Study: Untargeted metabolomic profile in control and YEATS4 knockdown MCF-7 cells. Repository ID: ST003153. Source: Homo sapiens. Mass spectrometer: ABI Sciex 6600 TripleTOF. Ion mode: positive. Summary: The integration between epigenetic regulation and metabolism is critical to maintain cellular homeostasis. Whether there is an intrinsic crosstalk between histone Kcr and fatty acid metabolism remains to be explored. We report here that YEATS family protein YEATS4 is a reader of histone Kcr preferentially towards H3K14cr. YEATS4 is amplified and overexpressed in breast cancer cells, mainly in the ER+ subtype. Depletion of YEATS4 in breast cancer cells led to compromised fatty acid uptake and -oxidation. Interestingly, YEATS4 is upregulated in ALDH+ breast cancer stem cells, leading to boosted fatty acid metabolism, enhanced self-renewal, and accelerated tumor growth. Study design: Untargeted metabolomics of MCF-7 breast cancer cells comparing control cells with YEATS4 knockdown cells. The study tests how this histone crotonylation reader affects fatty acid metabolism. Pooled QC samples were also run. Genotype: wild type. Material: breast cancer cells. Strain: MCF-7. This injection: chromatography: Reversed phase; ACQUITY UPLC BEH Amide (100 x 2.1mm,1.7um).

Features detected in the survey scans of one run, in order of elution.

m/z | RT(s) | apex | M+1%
814.665 | 98 | 4.2e3 | 53
74.062 | 99 | 6.6e3 | -
802.570 | 99 | 4.3e3 | 53
301.108 | 99 | 1.4e3 | -
799.638 | 99 | 2.3e3 | -
763.542 | 101 | 4.6e3 | -
61.041 | 101 | 2.5e3 | -
168.071 | 101 | 1.0e4 | -
432.296 | 101 | 5.0e3 | 20
798.630 | 101 | 4.5e3 | -
800.646 | 101 | 3.2e3 | -
623.528 | 101 | 2.2e3 | -
624.534 | 101 | 1.4e3 | -
599.525 | 101 | 1.3e3 | -
202.187 | 102 | 2.1e3 | -
520.354 | 102 | 1.8e3 | -
662.505 | 102 | 1.5e3 | -
391.299 | 102 | 1.2e3 | -
302.315 | 103 | 1.2e3 | -
246.161 | 103 | 3.9e3 | -
597.512 | 103 | 3.5e3 | -
623.532 | 103 | 2.7e3 | -
801.652 | 103 | 1.7e3 | -
595.495 | 103 | 1.4e3 | -
776.552 | 104 | 2.7e3 | 72
339.304 | 104 | 2.6e3 | 37
600.531 | 104 | 1.3e3 | -
601.542 | 104 | 1.2e3 | -
750.536 | 104 | 2.4e3 | -
237.204 | 104 | 1.5e3 | -
598.515 | 105 | 1.8e3 | -
684.239 | 105 | 1.2e3 | -
267.154 | 106 | 4.8e3 | -
756.261 | 106 | 3.2e3 | -
757.277 | 106 | 1.7e3 | -
476.328 | 106 | 4.7e3 | 23
814.660 | 106 | 2.1e3 | -
741.555 | 107 | 8.0e3 | -
712.519 | 107 | 5.8e3 | -
476.322 | 107 | 4.4e3 | 25
184.080 | 107 | 4.2e3 | -
765.069 | 107 | 1.9e3 | -
831.616 | 107 | 1.8e3 | -
253.116 | 107 | 1.6e3 | -
577.542 | 107 | 1.3e3 | 42
564.381 | 108 | 2.0e3 | -
742.568 | 108 | 1.2e4 | 52
576.529 | 108 | 2.9e3 | -
723.593 | 108 | 2.0e3 | -
326.390 | 108 | 1.9e3 | -
253.120 | 108 | 1.3e3 | -
603.558 | 109 | 1.5e3 | -
752.055 | 109 | 1.2e3 | -
728.328 | 110 | 4.4e3 | -
829.616 | 110 | 1.6e3 | -
714.535 | 110 | 1.1e4 | 36
770.538 | 110 | 6.3e3 | -
573.508 | 110 | 1.5e3 | -
539.188 | 110 | 1.3e3 | -
821.591 | 110 | 1.3e3 | -
819.583 | 110 | 1.3e3 | -
547.497 | 111 | 2.3e3 | -
729.318 | 111 | 2.2e3 | -
803.586 | 111 | 2.1e3 | -
725.523 | 111 | 1.4e3 | -
575.523 | 111 | 3.7e3 | -
368.443 | 111 | 1.9e3 | -
332.343 | 112 | 5.5e3 | -
711.506 | 112 | 2.0e3 | -
771.545 | 113 | 3.4e3 | -
724.516 | 113 | 2.6e3 | -
738.045 | 113 | 1.9e3 | -
258.286 | 113 | 1.3e3 | -
547.492 | 113 | 3.2e3 | -
713.516 | 113 | 2.3e3 | -
1076.803 | 113 | 2.2e3 | -
715.535 | 114 | 7.5e3 | -
520.353 | 114 | 3.7e3 | 36
684.230 | 114 | 2.3e3 | -
144.085 | 114 | 1.4e3 | -
298.358 | 114 | 7.6e3 | 29
312.374 | 114 | 5.3e3 | -
564.382 | 114 | 3.9e3 | -
779.577 | 114 | 3.1e3 | -
695.560 | 114 | 2.7e3 | -
548.496 | 114 | 2.2e3 | -
816.605 | 114 | 1.9e3 | -
393.301 | 114 | 1.8e3 | 38
549.506 | 114 | 1.8e3 | -
725.533 | 114 | 1.6e3 | -
703.381 | 115 | 2.2e3 | -
686.506 | 115 | 1.7e3 | -
823.605 | 115 | 1.3e3 | -
662.505 | 116 | 5.4e3 | 48
608.405 | 116 | 2.1e3 | -
838.667 | 116 | 1.7e3 | -
825.618 | 116 | 1.2e3 | -
284.341 | 116 | 7.0e3 | -
665.518 | 116 | 4.2e3 | 34
674.501 | 117 | 4.6e3 | 44
340.271 | 117 | 3.4e3 | 21
285.345 | 117 | 2.4e3 | -
799.597 | 117 | 2.3e3 | -
814.668 | 117 | 1.9e3 | -
682.543 | 117 | 1.7e3 | 41
660.486 | 117 | 1.7e3 | 40
725.519 | 117 | 1.2e3 | -
664.520 | 118 | 8.8e3 | 37
662.501 | 118 | 5.5e3 | -
698.502 | 118 | 3.3e3 | 42
310.213 | 118 | 2.6e3 | -
803.630 | 118 | 1.9e3 | -
112.053 | 118 | 1.8e3 | -
685.232 | 118 | 1.7e3 | -
285.108 | 118 | 1.6e3 | -
649.491 | 118 | 1.6e3 | -
206.099 | 118 | 1.4e3 | -
313.284 | 118 | 1.4e3 | -
219.105 | 118 | 1.2e3 | -
256.309 | 118 | 8.3e3 | 22
790.591 | 118 | 3.4e3 | 70
137.068 | 118 | 1.9e3 | -
710.500 | 118 | 1.9e3 | -
311.269 | 118 | 1.5e3 | -
672.482 | 118 | 1.4e3 | -
391.299 | 118 | 1.3e3 | -
97.042 | 118 | 1.3e3 | -
826.626 | 118 | 1.2e3 | -
824.614 | 119 | 1.9e3 | -
122.063 | 119 | 1.9e3 | -
521.479 | 119 | 1.3e3 | -
419.332 | 119 | 1.2e3 | 36
167.087 | 120 | 3.8e3 | -
336.187 | 120 | 3.7e3 | 33
648.486 | 120 | 2.0e3 | -
299.109 | 120 | 1.9e3 | -
936.684 | 120 | 2.0e3 | 52
769.581 | 120 | 1.8e3 | -
914.701 | 120 | 1.7e3 | 41
908.657 | 121 | 7.3e3 | 70
912.685 | 121 | 4.8e3 | 51
802.627 | 121 | 2.9e3 | -
911.674 | 121 | 2.5e3 | -
796.578 | 121 | 2.4e3 | -
132.048 | 121 | 2.1e3 | -
800.611 | 121 | 2.0e3 | 52
878.600 | 121 | 1.9e3 | 58
938.702 | 121 | 1.6e3 | 63
854.603 | 121 | 8.8e3 | 49
908.650 | 121 | 5.1e3 | -
208.177 | 121 | 5.0e3 | 19
798.596 | 121 | 3.5e3 | -
266.183 | 121 | 2.8e3 | -
852.589 | 121 | 2.5e3 | 63
880.621 | 121 | 1.9e3 | 66
816.624 | 121 | 1.4e3 | -
247.102 | 121 | 1.3e3 | -
180.180 | 121 | 1.3e3 | -
198.192 | 121 | 1.2e3 | -
882.639 | 122 | 8.3e3 | 64
611.209 | 122 | 2.4e3 | -
107.052 | 122 | 2.2e3 | -
160.047 | 122 | 1.5e3 | -
359.248 | 122 | 1.4e3 | 22
302.317 | 122 | 1.3e3 | -
774.600 | 123 | 7.8e3 | 50
856.618 | 123 | 7.1e3 | 51
858.633 | 123 | 4.8e3 | 46
81.047 | 123 | 3.7e3 | -
137.050 | 123 | 3.7e3 | -
171.154 | 123 | 1.5e3 | -
493.311 | 123 | 1.5e3 | -
251.086 | 123 | 1.5e3 | -
776.612 | 123 | 1.2e4 | 47
890.699 | 123 | 4.2e3 | 57
888.683 | 123 | 3.2e3 | 58
608.410 | 123 | 2.4e3 | 33
870.575 | 123 | 1.3e3 | 34
415.271 | 124 | 8.8e3 | 29
820.617 | 124 | 7.2e3 | 49
818.603 | 124 | 6.1e3 | 52
822.634 | 124 | 5.6e3 | 54
304.309 | 124 | 2.8e3 | 28
846.579 | 124 | 2.3e3 | -
828.586 | 125 | 9.9e3 | 45
848.650 | 125 | 3.6e3 | 60
842.603 | 125 | 3.0e3 | 62
826.570 | 125 | 2.7e3 | 73
844.560 | 125 | 1.5e3 | -
139.101 | 125 | 1.2e3 | -
314.354 | 125 | 1.9e3 | 19
840.589 | 125 | 1.5e3 | 63
228.276 | 125 | 1.2e3 | -
802.570 | 126 | 1.1e4 | 49
814.663 | 126 | 6.6e3 | 48
798.631 | 126 | 5.3e3 | -
750.594 | 126 | 5.3e3 | -
244.199 | 127 | 6.8e3 | -
749.585 | 127 | 5.6e3 | -
800.647 | 127 | 4.4e3 | 56
824.592 | 127 | 2.5e3 | -
649.542 | 127 | 1.6e3 | -
284.341 | 127 | 1.3e3 | -
452.237 | 127 | 1.3e3 | 41
318.310 | 127 | 5.1e3 | 26
676.483 | 127 | 4.9e3 | -
625.543 | 127 | 4.5e3 | 42
623.525 | 128 | 2.6e3 | 44
398.777 | 128 | 1.4e3 | -
778.074 | 128 | 1.3e3 | -
797.562 | 129 | 3.6e3 | -
597.513 | 129 | 2.5e3 | 49
765.068 | 129 | 1.9e3 | -
652.440 | 129 | 1.9e3 | -
757.263 | 129 | 1.7e3 | -
599.530 | 129 | 1.7e3 | -
754.252 | 129 | 1.5e3 | -
160.081 | 129 | 2.0e3 | -
320.309 | 129 | 1.9e3 | -
177.108 | 129 | 1.7e3 | -
770.542 | 130 | 9.4e3 | -
730.331 | 130 | 4.5e3 | 54
728.321 | 130 | 3.5e3 | -
298.358 | 130 | 2.5e3 | 31
327.020 | 130 | 1.7e3 | -
599.522 | 130 | 1.7e3 | -
284.346 | 130 | 1.5e3 | -
313.166 | 130 | 1.4e3 | -
653.440 | 130 | 1.3e3 | -
1130.359 | 130 | 1.3e3 | -
751.054 | 131 | 3.2e3 | 37
603.558 | 131 | 1.7e3 | -
712.520 | 131 | 5.1e3 | 62
371.754 | 131 | 2.3e3 | 28
102.935 | 131 | 2.2e3 | -
1103.329 | 131 | 1.3e3 | -
211.127 | 132 | 8.5e3 | -
724.518 | 132 | 4.3e3 | -
724.027 | 132 | 2.3e3 | -
758.259 | 132 | 1.7e3 | -
316.296 | 132 | 1.6e3 | -
376.274 | 132 | 1.4e3 | -
1089.818 | 132 | 1.2e3 | -
650.464 | 132 | 8.5e3 | 46
748.579 | 132 | 8.3e3 | -
722.562 | 132 | 6.0e3 | 59
648.449 | 132 | 4.8e3 | 64
371.329 | 132 | 2.9e3 | -
206.096 | 132 | 2.8e3 | -
577.540 | 132 | 2.0e3 | 25
824.611 | 132 | 1.7e3 | 60
818.622 | 132 | 1.6e3 | 41
312.373 | 132 | 1.5e3 | -
823.607 | 132 | 1.5e3 | -
794.608 | 132 | 1.5e3 | -
839.548 | 132 | 1.5e3 | -
465.281 | 132 | 1.2e3 | -
223.105 | 132 | 1.2e3 | -
399.373 | 132 | 1.2e3 | -
816.610 | 132 | 1.2e3 | -
660.455 | 132 | 1.2e3 | 60
575.523 | 133 | 6.0e3 | 47
256.308 | 133 | 3.3e3 | 29
169.139 | 133 | 2.8e3 | -
385.289 | 133 | 2.1e3 | -
557.309 | 133 | 2.1e3 | -
636.445 | 133 | 1.7e3 | 56
811.517 | 133 | 1.7e3 | 82
686.500 | 133 | 1.6e3 | -
131.072 | 133 | 1.6e3 | -
663.475 | 133 | 1.5e3 | -
799.597 | 133 | 1.5e3 | -
573.509 | 133 | 1.5e3 | 33
822.598 | 133 | 1.4e3 | -
696.465 | 133 | 1.3e3 | 48
263.094 | 134 | 1.2e4 | 19
710.504 | 134 | 5.5e3 | 45
698.503 | 134 | 4.9e3 | 37
132.084 | 134 | 4.5e3 | -
547.491 | 134 | 4.3e3 | 44
790.590 | 134 | 3.5e3 | -
510.469 | 134 | 3.0e3 | 44
674.499 | 134 | 2.9e3 | -
158.065 | 134 | 2.8e3 | -
309.139 | 134 | 2.4e3 | -
549.505 | 134 | 2.2e3 | -
173.076 | 134 | 2.1e3 | -
204.093 | 134 | 1.6e3 | -
118.068 | 134 | 1.5e3 | -
120.084 | 134 | 1.3e3 | -
279.169 | 134 | 7.7e3 | 24
664.518 | 134 | 6.8e3 | 48
622.432 | 134 | 5.0e3 | 33
328.223 | 134 | 4.8e3 | 21
217.114 | 134 | 3.6e3 | -
266.098 | 134 | 2.6e3 | -
532.455 | 134 | 1.6e3 | 45
170.075 | 134 | 1.2e3 | -
662.504 | 135 | 6.9e3 | -
175.092 | 135 | 5.1e3 | -
186.227 | 135 | 5.0e3 | -
157.081 | 135 | 3.6e3 | -
235.126 | 135 | 3.0e3 | -
530.441 | 135 | 2.8e3 | 34
510.473 | 135 | 2.4e3 | -
180.093 | 135 | 1.5e3 | -
247.102 | 135 | 1.4e3 | -
111.058 | 136 | 1.1e4 | -
339.302 | 136 | 9.4e3 | 24
511.322 | 136 | 2.3e3 | 34
802.628 | 136 | 2.1e3 | 45
800.611 | 136 | 1.3e3 | -
493.314 | 136 | 1.2e3 | -
244.272 | 136 | 3.9e3 | -
533.306 | 136 | 2.8e3 | -
504.424 | 136 | 2.5e3 | 43
82.054 | 136 | 1.9e3 | -
273.101 | 136 | 1.9e3 | -
146.065 | 136 | 1.8e3 | -
694.529 | 136 | 1.4e3 | -
80.051 | 136 | 1.2e3 | -
130.069 | 137 | 1.0e4 | -
113.049 | 137 | 1.7e3 | -
221.100 | 137 | 1.4e3 | -
774.596 | 138 | 5.2e3 | 47
482.439 | 138 | 2.6e3 | 32
208.053 | 138 | 2.4e3 | -
798.592 | 138 | 2.1e3 | 45
572.356 | 138 | 1.2e3 | -
502.409 | 138 | 1.2e4 | 31
776.611 | 138 | 9.7e3 | 45
318.313 | 138 | 8.5e3 | 12
313.285 | 138 | 2.7e3 | -
123.059 | 139 | 1.2e4 | -
137.050 | 139 | 5.0e3 | -
550.373 | 139 | 3.1e3 | 34
456.422 | 139 | 2.0e3 | 26
807.670 | 139 | 1.7e3 | -
305.097 | 139 | 1.7e3 | -
564.387 | 139 | 1.4e3 | 46
835.700 | 139 | 1.3e3 | -
748.580 | 140 | 1.2e4 | 43
472.361 | 140 | 4.9e3 | 36
311.269 | 140 | 4.4e3 | -
132.048 | 140 | 2.1e3 | -
257.268 | 140 | 2.1e3 | -
258.119 | 140 | 1.9e3 | -
505.275 | 140 | 1.4e3 | -
126.069 | 140 | 1.2e3 | -
170.077 | 140 | 1.2e3 | -
454.407 | 141 | 1.0e4 | 31
676.482 | 141 | 6.7e3 | 39
474.375 | 141 | 3.9e3 | 33
310.213 | 141 | 2.9e3 | -
539.298 | 141 | 2.5e3 | -
359.250 | 141 | 1.7e3 | -
579.291 | 141 | 1.6e3 | -
524.354 | 141 | 4.9e3 | 29
167.087 | 141 | 4.6e3 | -
186.227 | 141 | 3.5e3 | -
557.310 | 141 | 2.3e3 | -
237.205 | 141 | 2.2e3 | -
452.389 | 141 | 1.7e3 | 28
751.598 | 141 | 1.6e3 | -
442.405 | 141 | 1.4e3 | -
218.100 | 142 | 6.1e3 | 16
440.389 | 142 | 3.1e3 | 29
145.080 | 143 | 5.8e3 | -
648.449 | 143 | 5.6e3 | -
353.200 | 143 | 5.1e3 | 18
448.360 | 143 | 4.6e3 | 33
452.238 | 143 | 2.4e3 | -
450.373 | 143 | 2.3e3 | 29
522.339 | 143 | 2.1e3 | 38
464.404 | 143 | 1.9e3 | 29
672.447 | 143 | 1.6e3 | 41
369.361 | 143 | 1.4e3 | -
474.218 | 143 | 1.4e3 | -
212.171 | 143 | 1.3e3 | -
184.070 | 143 | 1.2e3 | -
288.300 | 144 | 5.4e3 | 25
722.561 | 144 | 3.7e3 | 47
493.312 | 144 | 2.2e3 | 30
339.303 | 144 | 2.1e3 | -
446.343 | 144 | 3.1e3 | 32
833.686 | 144 | 3.0e3 | 56
511.324 | 144 | 2.1e3 | -
533.304 | 144 | 2.0e3 | -
138.059 | 144 | 1.7e3 | -
529.378 | 145 | 1.2e4 | 31
193.115 | 145 | 5.2e3 | -
622.434 | 145 | 3.9e3 | 33
510.472 | 145 | 2.5e3 | -
301.152 | 145 | 2.1e3 | -
805.654 | 145 | 1.6e3 | -
147.084 | 145 | 1.3e3 | -
424.359 | 146 | 1.2e4 | 30
132.084 | 146 | 7.2e3 | 11
265.012 | 146 | 1.9e3 | -
538.371 | 146 | 1.8e3 | 33
